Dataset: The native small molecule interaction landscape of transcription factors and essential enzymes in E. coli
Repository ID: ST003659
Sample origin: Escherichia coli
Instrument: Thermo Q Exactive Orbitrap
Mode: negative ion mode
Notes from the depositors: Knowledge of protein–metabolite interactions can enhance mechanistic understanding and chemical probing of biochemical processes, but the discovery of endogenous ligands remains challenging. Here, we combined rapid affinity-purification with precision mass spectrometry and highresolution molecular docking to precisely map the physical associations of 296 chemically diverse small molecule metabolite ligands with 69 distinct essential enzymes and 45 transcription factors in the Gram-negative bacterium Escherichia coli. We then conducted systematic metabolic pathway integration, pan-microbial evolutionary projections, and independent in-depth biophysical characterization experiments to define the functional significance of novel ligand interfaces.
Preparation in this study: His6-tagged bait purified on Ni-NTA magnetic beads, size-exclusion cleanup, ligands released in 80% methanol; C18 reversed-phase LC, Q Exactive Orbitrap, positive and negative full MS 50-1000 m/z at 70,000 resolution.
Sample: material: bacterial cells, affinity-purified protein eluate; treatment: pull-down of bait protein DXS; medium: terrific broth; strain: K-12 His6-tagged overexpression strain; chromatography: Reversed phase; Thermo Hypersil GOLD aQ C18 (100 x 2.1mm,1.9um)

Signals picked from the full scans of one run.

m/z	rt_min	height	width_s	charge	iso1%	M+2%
218.851	5.30	2.4e4	18	-	-	-
227.004	5.30	1.5e4	11	-	-	-
263.113	5.30	1.5e4	20	-	-	-
201.149	5.30	1.4e4	9	-	-	-
274.880	5.32	6.3e4	53	-	-	-
256.846	5.32	5.6e4	18	-	-	-
286.002	5.32	4.3e4	37	-	-	-
214.859	5.32	4.1e4	24	-	-	-
219.050	5.32	1.9e4	19	-	-	-
281.139	5.34	1.9e4	20	-	-	-
146.081	5.36	3.6e4	335	-	-	-
341.288	5.36	1.7e4	21	-	-	-
240.087	5.38	5.2e4	21	-	-	-
209.081	5.38	2.8e4	225	-	-	-
338.795	5.38	2.1e4	23	-	-	-
225.185	5.38	1.9e4	227	-	-	-
162.981	5.38	1.9e4	10	-	-	-
250.144	5.38	1.8e4	19	-	-	-
261.222	5.40	2.6e4	298	-	-	-
241.870	5.40	2.4e4	35	-	-	-
340.794	5.40	2.3e4	23	-	-	-
144.102	5.40	2.0e4	6	-	-	-
327.145	5.40	2.0e4	80	-	-	-
343.139	5.40	1.7e4	6	-	-	-
311.150	5.40	1.6e4	8	-	-	-
191.070	5.40	1.5e4	8	-	-	-
158.992	5.42	2.4e4	60	-	-	-
278.828	5.42	2.2e4	21	-	-	-
169.069	5.42	1.8e4	11	-	-	-
334.797	5.42	1.5e4	5	-	-	-
134.067	5.44	2.6e4	18	-	-	-
300.810	5.44	2.1e4	24	-	-	-
187.115	5.44	2.0e4	33	-	-	-
210.040	5.44	1.8e4	28	-	-	-
149.079	5.44	1.7e4	15	-	-	-
181.013	5.44	1.5e4	13	-	-	-
223.097	5.46	1.7e4	8	-	-	-
196.909	5.49	6.7e4	135	-	-	-
337.796	5.49	2.1e4	16	-	-	-
138.909	5.51	2.3e4	67	-	-	-
209.118	5.51	1.9e4	9	-	-	-
107.016	5.51	1.5e4	9	-	-	-
179.074	5.55	1.2e5	8	-	-	-
215.164	5.55	6.8e4	8	-	-	-
343.139	5.55	1.7e4	6	-	-	-
269.077	5.55	1.6e4	15	-	-	-
202.108	5.55	1.6e4	13	-	-	-
233.190	5.59	1.5e4	22	-	-	-
210.076	5.61	4.6e4	24	-	-	-
176.894	5.61	3.0e4	102	-	-	-
150.008	5.61	2.7e4	104	-	-	-
197.902	5.61	2.6e4	44	-	-	-
150.956	5.61	2.2e4	27	-	-	-
157.013	5.61	2.1e4	17	-	-	-
253.082	5.61	1.9e4	19	-	-	-
212.092	5.61	1.6e4	25	-	-	-
277.144	5.63	7.9e4	5	-	-	-
284.867	5.63	4.7e4	46	-	-	-
262.852	5.63	2.1e4	27	-	-	-
169.069	5.63	1.9e4	14	-	-	-
330.308	5.63	1.8e4	19	-	-	-
293.175	5.63	1.7e4	38	-	-	-
125.034	5.63	1.6e4	28	-	-	-
324.859	5.65	1.6e4	24	-	-	-
233.066	5.65	1.6e4	13	-	-	-
401.327	5.68	2.7e4	298	-	-	-
218.895	5.68	1.8e4	17	-	-	-
244.874	5.72	5.8e4	49	-	-	-
163.087	5.72	3.0e4	329	-	-	-
299.186	5.72	2.4e4	43	-	-	-
350.839	5.72	2.0e4	25	-	-	-
327.254	5.72	1.9e4	9	-	-	-
137.096	5.72	1.7e4	27	-	-	-
188.938	5.74	5.6e4	38	-	-	-
174.949	5.74	1.6e4	14	-	-	-
180.988	5.76	7.8e4	17	-	-	-
122.966	5.76	6.3e4	44	-	-	-
163.078	5.76	2.6e4	79	-	-	-
311.150	5.76	1.4e4	14	-	-	-
190.954	5.78	2.9e4	43	-	-	-
221.117	5.78	1.8e4	35	-	-	-
209.118	5.78	1.7e4	19	-	-	-
201.149	5.78	1.5e4	24	-	-	-
184.967	5.80	4.1e4	38	-	-	-
145.068	5.80	2.0e4	75	-	-	-
302.985	5.80	1.9e4	47	-	-	-
334.896	5.82	6.6e4	27	-	-	-
160.083	5.82	4.8e4	17	-	-	-
161.063	5.82	3.2e4	44	-	-	-
166.956	5.82	2.4e4	33	-	-	-
257.239	5.82	2.3e4	282	-	-	-
456.803	5.82	2.2e4	23	-	-	-
144.974	5.82	2.0e4	24	-	-	-
225.185	5.82	1.7e4	10	-	-	-
440.860	5.85	2.4e4	15	-	-	-
256.926	5.85	1.8e4	19	-	-	-
294.903	5.87	3.8e4	27	-	-	-
390.831	5.87	2.5e4	32	-	-	-
263.113	5.87	1.8e4	10	-	-	-
400.867	5.89	4.1e4	28	-	-	-
147.080	5.89	2.7e4	19	-	-	-
140.977	5.89	2.1e4	24	-	-	-
227.985	5.89	1.8e4	37	-	-	-
287.150	5.89	1.7e4	11	-	-	-
107.016	5.89	1.6e4	23	-	-	-
227.004	5.89	1.6e4	11	-	-	-
206.949	5.91	2.0e4	13	-	-	-
149.096	5.91	1.6e4	18	-	-	-
237.134	5.93	1.8e4	23	-	-	-
127.014	5.97	1.7e4	29	-	-	-
211.060	5.99	1.6e4	27	-	-	-
237.113	6.01	3.3e4	39	-	-	-
235.953	6.04	5.8e4	59	-	-	-
271.191	6.04	4.6e4	13	-	-	-
175.086	6.04	3.7e4	13	-	-	-
168.056	6.04	2.6e4	87	-	-	-
195.138	6.04	2.0e4	62	-	-	-
240.087	6.04	1.9e4	16	-	-	-
285.098	6.04	1.9e4	70	-	-	-
158.992	6.04	1.8e4	15	-	-	-
230.945	6.04	1.8e4	28	-	-	-
150.956	6.04	1.7e4	9	-	-	-
224.027	6.04	1.7e4	5	-	-	-
210.113	6.04	1.7e4	10	-	-	-
191.055	6.06	4.5e4	245	-	-	-
146.992	6.06	3.6e4	123	-	-	-
235.118	6.06	1.9e4	38	-	-	-
187.115	6.06	1.8e4	14	-	-	-
188.100	6.08	1.9e4	14	-	-	-
197.902	6.08	1.8e4	11	-	-	-
148.039	6.08	1.6e4	15	-	-	-
228.160	6.08	1.6e4	15	-	-	-
166.993	6.12	7.2e4	10	-	-	-
307.139	6.12	2.0e4	9	-	-	-
281.139	6.12	1.8e4	25	-	-	-
109.028	6.12	1.8e4	63	-	-	-
181.035	6.14	3.0e4	28	-	-	-
130.991	6.14	2.0e4	26	-	-	-
194.081	6.14	1.7e4	11	-	-	-
166.983	6.16	3.5e4	182	-	-	-
176.935	6.16	3.0e4	26	-	-	-
313.931	6.16	2.5e4	35	-	-	-
165.003	6.16	2.3e4	202	-	-	-
226.108	6.16	1.9e4	14	-	-	-
270.207	6.18	6.2e4	5	-	-	-
135.029	6.18	5.9e4	237	-	-	-
270.904	6.18	5.6e4	59	-	-	-
290.893	6.18	3.1e4	33	-	-	-
139.050	6.18	1.7e4	32	-	-	-
212.092	6.18	1.6e4	8	-	-	-
191.019	6.20	7.0e4	59	-	-	-
118.997	6.20	3.4e4	58	-	-	-
351.860	6.20	3.2e4	25	-	-	-
214.070	6.20	2.5e4	330	-	-	-
172.974	6.20	2.4e4	199	-	-	-
193.035	6.20	2.0e4	43	-	-	-
343.139	6.20	1.9e4	11	-	-	-
107.049	6.20	1.9e4	8	-	-	-
327.181	6.23	7.5e4	9	-	-	-
196.894	6.23	2.9e4	19	-	-	-
372.808	6.23	2.7e4	20	-	-	-
158.992	6.23	2.0e4	11	-	-	-
303.108	6.23	2.0e4	13	-	-	-
233.191	6.23	1.8e4	13	-	-	-
196.884	6.23	1.8e4	6	-	-	-
371.171	6.23	1.6e4	10	-	-	-
186.084	6.23	1.5e4	11	-	-	-
112.039	6.25	5.5e4	411	-	-	-
297.170	6.25	3.5e4	13	-	-	-
193.090	6.27	1.2e5	5	-	-	-
396.762	6.27	2.2e4	23	-	-	-
256.846	6.29	6.3e4	70	-	-	-
162.048	6.29	2.2e4	296	-	-	-
180.066	6.29	2.2e4	203	-	-	-
403.197	6.29	1.9e4	13	-	-	-
187.133	6.31	3.9e4	151	-	-	-
270.888	6.31	3.8e4	78	-	-	-
201.039	6.31	2.1e4	49	-	-	-
135.047	6.33	2.6e4	177	-	-	-
185.111	6.33	2.2e4	202	-	-	-
225.025	6.33	1.9e4	19	-	-	-
236.979	6.35	1.1e5	9	-	-	-
255.196	6.35	6.6e4	59	-	-	-
339.796	6.35	3.1e4	34	-	-	-
127.002	6.35	2.3e4	80	-	-	-
240.087	6.35	2.0e4	11	-	-	-
350.860	6.37	9.8e4	41	-	-	-
337.796	6.37	4.6e4	56	-	-	-
400.762	6.37	4.1e4	50	-	-	-
398.761	6.37	2.8e4	34	-	-	-
255.160	6.37	2.6e4	128	-	-	-
357.228	6.37	2.5e4	9	-	-	-
197.902	6.37	2.1e4	16	-	-	-
194.988	6.37	2.0e4	9	-	-	-
318.848	6.37	2.0e4	11	-	-	-
399.762	6.37	2.0e4	11	-	-	-
168.102	6.37	2.0e4	175	-	-	-
294.982	6.39	5.1e4	11	-	-	-
162.959	6.39	2.1e4	20	-	-	-
257.239	6.39	1.9e4	9	-	-	-
223.097	6.39	1.9e4	16	-	-	-
287.143	6.41	7.6e4	9	-	-	-
369.300	6.41	4.6e4	7	-	-	-
285.207	6.41	3.3e4	44	-	-	-
397.763	6.41	2.8e4	42	-	-	-
336.795	6.41	2.6e4	29	-	-	-
342.798	6.41	2.5e4	26	-	-	-
362.744	6.41	1.7e4	13	-	-	-
249.149	6.43	2.5e4	304	-	-	-
311.186	6.43	2.1e4	29	-	-	-
269.175	6.46	2.3e4	67	-	-	-
218.104	6.48	7.6e4	10	-	-	-
221.117	6.48	3.2e4	12	-	-	-
236.105	6.50	1.1e5	6	-	-	-
221.154	6.50	7.2e4	6	-	-	-
329.233	6.50	2.6e4	11	-	-	-
297.170	6.50	2.4e4	19	-	-	-
144.102	6.50	2.3e4	20	-	-	-
132.922	6.50	2.1e4	11	-	-	-
165.091	6.50	2.0e4	52	-	-	-
181.050	6.50	2.0e4	237	-	-	-
340.795	6.52	6.8e4	57	-	-	-
130.086	6.52	5.5e4	411	-	-	-
338.795	6.52	5.4e4	56	-	-	-
341.233	6.52	4.6e4	21	-	-	-
209.154	6.52	4.4e4	20	-	-	-
225.149	6.52	4.3e4	44	-	-	-
393.101	6.52	4.2e4	9	-	-	-
177.094	6.52	3.7e4	31	-	-	-
299.186	6.52	2.9e4	24	-	-	-
195.138	6.52	2.7e4	16	-	-	-
181.068	6.52	2.2e4	12	-	-	-
169.998	6.54	6.3e4	171	-	-	-
295.155	6.54	4.9e4	11	-	-	-
241.870	6.54	4.6e4	61	-	-	-
283.191	6.54	3.9e4	73	-	-	-
334.797	6.54	3.7e4	37	-	-	-
300.018	6.54	3.3e4	53	-	-	-
147.083	6.56	7.1e4	34	-	-	-
151.987	6.56	3.8e4	92	-	-	-
262.976	6.58	8.0e4	7	-	-	-
241.180	6.58	4.3e4	111	-	-	-
344.979	6.60	1.2e5	8	-	-	-
250.144	6.60	1.1e5	9	-	-	-
280.983	6.60	1.1e5	8	-	-	-
397.186	6.60	4.6e4	9	-	-	-
170.995	6.60	4.1e4	183	-	-	-
242.066	6.60	3.2e4	174	-	-	-
186.040	6.60	2.9e4	121	-	-	-
162.913	6.60	2.4e4	30	-	-	-
138.909	6.60	2.3e4	26	-	-	-
411.347	6.62	5.7e4	6	-	-	-
198.149	6.62	2.8e4	5	-	-	-
152.985	6.62	2.7e4	96	-	-	-
217.180	6.64	4.7e4	9	-	-	-
301.038	6.64	4.1e4	31	-	-	-
271.191	6.64	2.2e4	10	-	-	-
307.140	6.64	2.2e4	9	-	-	-
227.985	6.66	3.2e4	43	-	-	-
228.983	6.66	2.8e4	12	-	-	-
463.291	6.66	2.5e4	5	-	-	-
211.060	6.66	2.4e4	14	-	-	-
325.238	6.68	4.0e4	10	-	-	-
289.093	6.68	2.1e4	7	-	-	-
325.202	6.68	2.0e4	10	-	-	-
361.132	6.70	1.2e5	6	-	-	-
197.154	6.70	5.6e4	12	-	-	-
138.055	6.70	4.7e4	342	-	-	-
341.197	6.70	2.9e4	17	-	-	-
358.993	6.70	2.7e4	16	-	-	-
253.082	6.70	2.2e4	11	-	-	-
195.065	6.70	2.1e4	6	-	-	-
187.112	6.73	5.2e4	5	-	-	-
315.254	6.73	4.7e4	10	-	-	-
133.065	6.73	3.5e4	9	-	-	-
261.222	6.73	2.5e4	12	-	-	-
399.275	6.75	5.0e4	7	-	-	-
191.110	6.75	4.8e4	24	-	-	-
262.852	6.75	2.7e4	39	-	-	-
194.988	6.75	2.5e4	20	-	-	-
162.048	6.75	2.4e4	12	-	-	-
131.016	6.75	2.3e4	7	-	-	-
123.080	6.75	2.3e4	7	-	-	-
497.167	6.77	6.8e4	10	-	-	-
262.818	6.77	6.3e4	96	-	-	-
394.975	6.77	5.9e4	9	-	-	-
178.814	6.77	4.1e4	39	-	-	-
116.961	6.77	3.7e4	76	-	-	-
169.069	6.77	2.5e4	59	-	-	-
316.779	6.77	2.5e4	9	-	-	-
162.018	6.77	2.1e4	251	-	-	-
145.031	6.79	2.9e4	147	-	-	-
285.171	6.79	2.3e4	11	-	-	-
383.280	6.81	6.3e4	22	-	-	-
453.394	6.83	5.0e4	5	-	-	-
327.254	6.83	4.8e4	6	-	-	-
311.223	6.83	4.1e4	45	-	-	-
119.024	6.83	3.3e4	254	-	-	-
125.096	6.83	3.3e4	118	-	-	-
270.215	6.83	3.2e4	39	-	-	-
224.027	6.83	2.8e4	44	-	-	-
162.913	6.83	2.5e4	12	-	-	-
447.134	6.85	1.2e5	6	-	-	-
177.040	6.85	9.8e4	20	-	-	-
380.032	6.85	4.1e4	27	-	-	-
137.096	6.85	2.1e4	10	-	-	-
194.071	6.87	1.0e5	6	-	-	-
150.008	6.87	5.0e4	15	-	-	-
235.097	6.87	3.7e4	7	-	-	-
158.081	6.87	3.1e4	340	-	-	-
331.000	6.87	2.7e4	327	-	-	-
245.154	6.89	5.4e4	7	-	-	-
118.040	6.89	2.6e4	9	-	-	-
475.246	6.91	1.0e5	6	-	-	-
161.099	6.91	7.6e4	27	-	-	-
555.260	6.91	7.3e4	5	-	-	-
387.311	6.91	3.7e4	6	-	-	-
185.111	6.91	3.2e4	14	-	-	-
365.269	6.91	3.1e4	7	-	-	-
317.037	6.91	3.0e4	10	-	-	-
130.058	6.91	2.7e4	20	-	-	-
311.259	6.93	3.0e4	5	-	-	-
225.185	6.95	5.9e4	9	-	-	-
212.165	6.95	5.8e4	6	-	-	-
244.997	6.95	4.2e4	16	-	-	-
235.133	6.95	3.3e4	343	-	-	-
173.099	6.95	3.3e4	20	-	-	-
316.935	6.97	7.7e4	5	-	-	-
367.285	6.97	7.3e4	12	-	-	-
385.296	6.97	4.8e4	11	-	-	-
243.196	6.97	3.8e4	12	-	-	-
229.127	6.97	3.5e4	49	-	-	-
431.229	6.97	3.4e4	17	-	-	-
441.322	6.99	5.6e4	6	-	-	-
293.124	6.99	4.7e4	35	-	-	-
171.847	6.99	3.3e4	86	-	-	-
157.032	6.99	3.1e4	65	-	-	-
150.055	6.99	2.8e4	11	-	-	-
149.044	6.99	2.5e4	6	-	-	-
281.143	7.01	1.2e5	12	-	-	-
277.181	7.01	5.8e4	11	-	-	-
258.818	7.01	2.8e4	15	-	-	-
249.149	7.04	5.3e4	10	-	-	-
495.442	7.04	5.0e4	5	-	-	-
170.118	7.04	4.1e4	77	-	-	-
166.993	7.06	3.6e4	39	-	-	-
295.228	7.06	3.2e4	11	-	-	-
163.075	7.08	1.2e5	48	-	-	-
205.126	7.08	5.4e4	22	-	-	-
343.158	7.08	4.7e4	6	-	-	-
169.848	7.10	1.2e5	83	-	-	-
118.931	7.10	1.1e5	82	-	-	-
167.850	7.10	9.1e4	87	-	-	-
241.976	7.10	8.9e4	67	-	-	-
425.327	7.10	7.8e4	15	-	-	-
216.830	7.10	6.9e4	64	-	-	-
295.831	7.10	5.9e4	38	-	-	-
149.955	7.10	5.3e4	69	-	-	-
244.119	7.10	5.1e4	71	-	-	-
317.070	7.10	4.9e4	24	-	-	-
261.098	7.10	4.7e4	48	-	-	-
116.894	7.10	4.4e4	74	-	-	-
218.852	7.10	4.3e4	66	-	-	-
143.914	7.10	4.1e4	68	-	-	-
178.814	7.10	4.1e4	14	-	-	-
257.066	7.10	3.9e4	53	-	-	-
201.040	7.10	3.9e4	36	-	-	-
301.093	7.10	3.9e4	36	-	-	-
169.069	7.10	3.7e4	13	-	-	-
186.040	7.10	3.5e4	11	-	-	-
284.974	7.10	3.4e4	37	-	-	-
150.956	7.10	3.4e4	10	-	-	-
231.050	7.10	3.3e4	36	-	-	-
110.974	7.10	3.2e4	7	-	-	-
211.061	7.10	3.1e4	15	-	-	-
369.301	7.12	7.9e4	13	-	-	-
279.127	7.12	7.4e4	7	-	-	-
283.137	7.12	6.8e4	6	-	-	-
239.201	7.12	5.3e4	10	-	-	-
202.071	7.12	4.9e4	91	-	-	-
305.124	7.12	4.6e4	41	-	-	-
307.140	7.12	4.3e4	32	-	-	-
372.808	7.12	4.2e4	28	-	-	-
196.061	7.12	4.1e4	59	-	-	-
158.045	7.12	3.9e4	74	-	-	-
369.191	7.12	3.7e4	17	-	-	-
297.098	7.12	3.0e4	23	-	-	-
311.113	7.12	2.6e4	10	-	-	-
371.316	7.14	7.4e4	5	-	-	-
151.057	7.14	7.2e4	26	-	-	-
234.157	7.14	5.0e4	8	-	-	-
162.913	7.14	3.7e4	10	-	-	-
145.013	7.14	3.4e4	65	-	-	-
199.115	7.16	8.6e4	8	-	-	-
544.966	7.16	7.7e4	5	-	-	-
175.115	7.16	7.6e4	22	-	-	-
343.230	7.16	6.2e4	65	-	-	-
132.922	7.16	4.7e4	25	-	-	-
197.117	7.16	4.6e4	169	-	-	-
194.988	7.16	4.0e4	11	-	-	-
